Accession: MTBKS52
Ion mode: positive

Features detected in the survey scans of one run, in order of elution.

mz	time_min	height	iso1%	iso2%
868.830	0.71	3.3e1	-	-
681.830	0.71	3.1e1	-	-
725.858	0.71	2.8e1	-	-
724.867	0.71	2.7e1	-	-
149.956	0.71	2.4e1	-	-
898.800	0.71	2.4e1	-	-
928.798	0.71	1.9e1	-	-
985.804	0.71	1.8e1	-	-
571.830	0.71	1.5e1	-	-
874.780	0.71	1.4e1	-	-
1129.743	0.71	1.4e1	-	-
469.921	0.71	1.3e1	-	-
612.890	0.72	7.5e1	-	-
528.885	0.72	6.3e1	-	-
611.895	0.72	5.9e1	-	-
450.905	0.72	5.9e1	-	-
100.025	0.72	5.8e1	-	-
451.893	0.72	4.5e1	-	-
584.887	0.72	4.3e1	-	-
133.000	0.72	4.1e1	-	-
117.946	0.72	3.8e1	-	-
783.810	0.72	3.5e1	-	-
263.934	0.72	3.3e1	-	-
484.850	0.72	3.1e1	-	-
232.928	0.72	3.0e1	-	-
186.961	0.72	2.8e1	-	-
245.011	0.72	2.6e1	-	-
984.780	0.72	2.0e1	-	-
147.051	0.72	1.6e1	-	-
702.793	0.73	7.2e1	-	-
557.859	0.73	6.8e1	-	-
481.854	0.73	4.9e1	-	-
482.857	0.73	3.8e1	-	-
105.005	0.74	3.7e1	-	-
222.913	0.74	2.6e1	-	-
536.881	0.74	1.3e1	-	-
474.817	0.76	6.9e1	-	-
888.519	0.80	5.4e1	-	-
133.062	0.84	5.0e1	-	-
120.067	0.85	6.1e1	-	-
